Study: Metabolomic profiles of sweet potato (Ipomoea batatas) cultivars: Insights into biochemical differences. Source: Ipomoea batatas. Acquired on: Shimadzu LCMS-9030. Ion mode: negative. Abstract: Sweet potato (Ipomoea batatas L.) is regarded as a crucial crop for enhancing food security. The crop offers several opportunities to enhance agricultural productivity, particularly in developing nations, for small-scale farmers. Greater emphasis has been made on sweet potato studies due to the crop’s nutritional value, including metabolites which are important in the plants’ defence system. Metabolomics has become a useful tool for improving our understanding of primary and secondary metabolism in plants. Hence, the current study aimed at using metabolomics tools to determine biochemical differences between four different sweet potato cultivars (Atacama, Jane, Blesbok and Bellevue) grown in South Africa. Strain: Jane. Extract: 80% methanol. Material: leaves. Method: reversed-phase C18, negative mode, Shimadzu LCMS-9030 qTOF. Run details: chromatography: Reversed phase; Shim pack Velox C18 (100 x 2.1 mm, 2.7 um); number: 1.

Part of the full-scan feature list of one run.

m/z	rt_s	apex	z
442.979	44	2.6e3	-
547.039	44	2.4e3	-
672.961	44	1.4e3	-
786.916	44	1.1e3	-
191.241	44	1.1e3	-
502.988	44	1.1e3	-
650.987	44	2.3e3	-
347.015	44	1.1e3	-
473.915	44	2.0e3	-
540.949	44	1.9e3	-
824.869	44	1.7e3	-
417.013	44	9.6e2	-
288.988	45	1.4e3	-
480.937	45	1.1e3	-
435.959	45	3.2e3	-
611.146	45	1.4e3	-
347.020	45	1.3e3	-
436.965	46	1.3e3	-
406.024	46	9.9e2	-
243.062	46	2.2e3	-
565.049	46	1.6e3	-
452.980	46	1.2e3	-
191.118	47	1.3e3	-
452.960	47	1.2e3	-
205.035	47	2.9e3	-
563.148	47	1.6e3	-
175.024	47	1.6e3	-
534.950	47	1.1e3	-
513.116	48	3.0e3	-
318.058	48	1.7e3	-
399.031	48	1.8e3	-
435.015	48	9.4e2	-
117.019	48	2.4e3	-
221.030	48	2.1e3	-
413.095	48	1.1e3	-
191.134	48	1.1e3	-
380.056	48	9.5e2	-
337.045	49	3.6e3	-
459.136	49	2.7e3	1
319.054	49	1.1e3	-
431.104	49	1.8e3	-
243.057	49	1.7e3	-
586.048	50	1.5e3	-
405.064	50	1.6e3	-
282.084	50	1.4e3	-
310.970	50	1.2e3	-
360.072	50	2.1e3	-
435.996	50	1.0e3	-
489.147	51	1.2e3	-
555.116	51	1.4e3	-
467.051	52	1.4e3	-
415.146	52	1.2e3	-
191.156	52	1.1e3	-
347.023	52	1.2e3	-
259.021	52	9.4e2	-
462.155	53	1.1e3	-
475.168	53	1.0e3	-
133.050	53	1.6e3	-
219.051	54	9.4e2	-
376.067	54	1.1e3	-
471.076	55	1.5e3	-
310.973	55	1.3e3	-
347.099	55	1.5e3	-
339.094	55	1.1e3	-
359.099	55	3.6e3	1
309.119	55	1.9e3	-
372.102	55	1.4e3	-
191.145	55	9.4e2	-
457.067	55	1.2e3	-
289.937	55	1.2e3	-
389.049	55	1.0e3	-
355.125	56	1.7e3	-
243.051	57	3.7e3	-
585.168	57	1.3e3	-
193.027	57	1.0e3	-
341.030	57	1.1e3	-
127.003	58	1.8e3	-
373.076	58	1.1e3	-
301.093	58	1.0e3	-
501.147	59	3.8e3	1
332.070	60	9.5e2	-
397.063	61	3.4e3	-
285.025	61	1.1e3	-
566.124	62	2.5e3	-
430.093	62	1.9e3	-
379.052	63	2.5e3	-
411.079	64	2.4e3	-
259.044	64	1.1e3	-
132.867	64	9.4e2	-
300.021	65	1.2e3	-
282.010	65	1.1e3	-
274.999	66	1.6e3	-
423.057	66	1.6e3	-
254.991	66	1.7e3	-
217.119	66	1.2e3	-
164.072	66	2.9e3	-
315.072	69	2.2e3	-
385.099	70	1.4e3	-
201.124	70	1.1e3	-
147.066	70	1.0e3	-
455.101	71	1.3e3	-
261.007	71	1.7e3	-
131.035	72	2.7e3	-
389.112	72	1.7e3	-
237.044	72	1.1e3	-
311.135	74	2.4e3	-
417.200	74	1.5e3	-
341.088	75	3.0e3	-
503.141	75	2.4e3	-
431.119	75	1.0e3	-
301.057	76	3.6e3	-
353.199	77	1.9e3	-
420.145	78	2.0e3	-
353.295	78	1.0e3	-
353.537	78	9.6e2	-
353.221	79	3.7e3	-
489.012	79	1.1e3	-
353.612	79	1.3e3	-
353.303	80	9.7e2	-
465.070	80	1.3e3	-
442.984	80	1.1e3	-
539.118	81	1.7e3	-
353.951	81	1.5e3	-
353.678	81	1.1e3	-
353.014	81	1.0e3	-
567.098	82	1.2e3	-
218.103	83	3.5e3	-
375.182	83	1.1e3	-
353.457	83	1.2e3	-
707.363	83	9.4e2	-
353.367	83	1.8e3	-
375.173	83	1.1e3	-
353.401	84	1.2e3	-
495.994	84	1.4e3	1
421.072	84	2.9e3	-
353.968	84	1.0e3	-
353.443	84	1.1e3	-
453.058	85	9.9e2	-
354.690	85	1.4e3	3
392.048	85	1.1e3	-
353.650	85	1.3e3	-
353.696	85	1.2e3	-
353.028	85	1.0e3	-
437.041	85	2.0e3	-
135.045	86	1.5e3	-
353.622	86	1.2e3	-
370.086	86	1.0e3	-
353.724	86	1.8e3	-
353.277	86	1.0e3	-
454.016	86	1.1e3	-
452.006	86	2.1e3	-
354.484	86	1.3e3	-
354.032	86	1.0e3	-
353.598	87	2.1e3	-
203.082	87	1.4e3	-
732.173	87	9.4e2	-
377.076	87	1.7e3	-
545.116	87	1.4e3	-
746.143	87	2.1e3	-
353.657	87	2.0e3	-
353.016	87	1.7e3	-
353.788	87	1.6e3	-
353.768	87	1.4e3	-
354.634	87	1.0e3	-
353.814	88	1.1e3	-
729.307	88	1.0e3	-
452.061	88	2.8e3	-
353.363	88	2.2e3	-
767.122	88	1.2e3	-
354.564	88	1.2e3	-
345.119	88	1.1e3	-
192.021	88	1.0e3	-
354.302	88	1.8e3	-
729.344	88	1.1e3	-
707.327	89	1.4e3	-
708.356	89	1.1e3	-
353.663	89	9.7e2	-
354.789	89	9.5e2	-
353.457	89	2.2e3	-
353.389	89	2.2e3	3
710.193	89	1.8e3	-
723.179	89	1.7e3	1
353.416	89	1.4e3	-
367.067	89	9.9e2	-
729.325	89	1.3e3	-
353.578	89	2.0e3	-
708.330	89	1.6e3	-
353.485	89	2.4e3	-
705.168	89	1.7e3	1
354.746	89	1.1e3	-
354.840	89	9.5e2	-
179.035	90	2.8e3	-
354.433	90	1.4e3	3
353.443	90	1.3e3	-
761.102	90	3.8e3	-
354.458	90	1.4e3	-
354.326	90	1.5e3	-
453.013	90	3.3e3	-
353.725	90	2.4e3	3
353.657	90	2.2e3	-
354.366	90	1.6e3	-
715.171	90	1.6e3	-
760.096	91	3.7e3	-
751.148	91	2.9e3	-
354.345	91	2.4e3	-
353.330	91	2.2e3	-
353.554	91	2.0e3	2
353.526	91	1.5e3	-
747.142	91	1.1e3	-
354.660	91	1.0e3	-
353.700	91	2.0e3	-
353.305	91	1.9e3	-
353.289	91	1.0e3	-
351.073	91	1.8e3	-
353.429	91	1.3e3	-
354.813	91	1.1e3	-
353.509	91	2.1e3	-
354.277	91	1.7e3	3
354.410	91	1.6e3	-
762.105	91	1.5e3	-
353.679	92	1.8e3	-
353.988	92	1.2e3	-
353.599	92	2.4e3	-
353.368	92	1.8e3	-
707.364	92	1.2e3	-
365.019	92	3.8e3	-
355.205	92	1.2e3	-
354.720	92	1.2e3	-
354.514	92	1.5e3	-
752.151	92	1.2e3	-
355.231	92	9.7e2	-
354.054	93	1.2e3	-
353.401	93	9.4e2	-
353.651	94	1.4e3	-
352.076	94	9.6e2	-
443.058	95	2.1e3	-
411.047	95	2.0e3	-
691.153	96	1.0e3	-
353.361	97	1.1e3	-
353.606	97	1.1e3	-
353.300	97	1.2e3	-
377.080	99	1.5e3	-
353.200	100	2.2e3	-
447.115	100	2.4e3	1
383.063	100	1.1e3	-
373.033	101	2.6e3	-
353.211	101	3.0e3	-
375.031	101	1.1e3	-
377.084	102	2.0e3	-
342.091	103	2.9e3	-
461.131	104	2.1e3	-
353.193	105	1.2e3	-
503.141	107	1.3e3	-
343.100	108	9.6e2	-
138.027	111	1.1e3	-
311.078	114	1.1e3	-
229.156	116	2.1e3	-
299.098	119	9.8e2	-
189.077	119	1.4e3	-
336.067	119	1.2e3	-
379.081	119	1.1e3	-
389.110	121	1.0e3	-
335.074	121	1.0e3	-
409.073	123	1.3e3	-
334.070	123	3.7e3	-
339.130	123	1.3e3	-
136.040	123	9.5e2	-
405.059	124	1.0e3	-
345.119	127	9.9e2	-
339.072	130	2.8e3	-
353.198	132	1.5e3	-
411.047	132	1.0e3	-
727.195	133	1.2e3	-
421.076	134	1.6e3	-
135.045	134	1.0e3	-
355.095	134	1.4e3	-
443.058	135	1.0e3	-
365.051	135	1.0e3	-
375.070	136	3.2e3	-
403.161	137	1.9e3	-
427.042	138	1.3e3	-
438.073	139	1.2e3	-
467.056	139	1.0e3	-
285.044	139	1.9e3	-
307.026	140	9.7e2	-
459.052	140	1.3e3	-
468.000	140	1.1e3	-
391.065	140	1.6e3	-
120.996	141	1.2e3	-
371.090	141	1.5e3	-
327.072	142	1.6e3	-
367.066	142	1.1e3	-
296.082	146	1.4e3	-
299.077	146	2.4e3	-
313.093	147	1.8e3	-
332.059	149	3.8e3	-
334.056	149	1.6e3	-
343.094	149	1.7e3	-
153.019	150	1.8e3	-
220.061	152	2.9e3	-
399.094	153	3.3e3	-
219.051	158	9.7e2	-
293.115	158	9.4e2	-
174.956	161	1.1e3	-
417.105	161	1.4e3	-
439.088	163	1.1e3	-
112.985	165	1.3e3	-
539.110	167	1.0e3	-
126.905	168	2.6e3	-
353.146	169	1.9e3	-
343.102	169	1.8e3	-
539.110	170	1.0e3	-
409.076	172	2.3e3	-
247.022	173	2.5e3	-
353.207	173	2.4e3	-
479.976	173	9.5e2	-
323.957	173	1.2e3	-
577.095	174	9.5e2	-
359.077	174	3.1e3	-
353.294	175	9.5e2	-
443.058	175	1.8e3	-
353.485	175	1.1e3	-
422.079	176	3.1e3	-
411.047	176	2.3e3	-
367.065	176	3.3e3	-
541.118	176	2.7e3	-
587.046	176	1.6e3	-
353.222	177	2.2e3	-
553.119	177	1.4e3	-
542.123	177	1.1e3	-
709.052	177	1.1e3	-
515.140	177	9.6e2	-
751.148	177	2.0e3	1
353.650	177	1.4e3	-
707.348	178	3.3e3	-
353.792	178	1.6e3	-
540.120	178	1.1e3	-
413.045	178	9.4e2	-
705.226	178	9.4e2	-
707.935	178	1.7e3	-
709.338	178	1.7e3	-
437.043	178	1.6e3	-
353.769	178	1.2e3	-
391.045	178	1.4e3	-
707.914	178	1.3e3	2
707.459	178	1.0e3	-
707.776	179	1.6e3	3
707.673	179	1.1e3	-
134.037	179	1.1e3	-
729.322	179	2.7e3	-
708.394	179	1.4e3	-
709.086	179	1.2e3	-
707.638	179	1.0e3	-
707.575	179	9.5e2	-
707.882	179	2.2e3	-
707.959	179	1.5e3	-
708.646	179	9.4e2	-
708.317	179	2.5e3	-
707.507	179	1.5e3	3
709.055	180	1.3e3	-
708.590	180	1.7e3	-
473.041	180	2.0e3	-
354.033	180	1.3e3	-
192.020	180	1.0e3	-
353.595	180	1.6e3	-
707.467	181	2.2e3	-
707.833	181	1.7e3	-
709.083	181	1.4e3	-
708.550	181	1.2e3	-
709.305	181	1.1e3	-
135.012	181	1.6e3	-
533.131	181	2.7e3	-
191.138	181	1.9e3	-
707.741	181	1.9e3	-
708.121	181	1.1e3	-
707.478	181	2.8e3	1
353.050	181	1.4e3	-
710.087	181	1.2e3	-
729.342	182	2.2e3	-
730.314	182	1.3e3	-
707.680	182	1.0e3	-
353.401	182	9.9e2	-
707.546	182	1.7e3	-
717.166	182	1.6e3	-
353.725	183	2.1e3	-
707.967	183	1.8e3	-
354.840	183	9.5e2	-
353.833	183	1.6e3	-
354.690	183	1.3e3	-
353.968	183	1.2e3	-
353.759	183	1.0e3	-
353.579	183	2.0e3	-
707.511	183	1.5e3	-
708.678	183	1.2e3	-
135.015	183	1.0e3	-
354.768	184	1.1e3	-
436.074	184	1.1e3	-
567.582	184	1.0e3	-
708.453	184	3.5e3	-
707.825	184	2.5e3	-
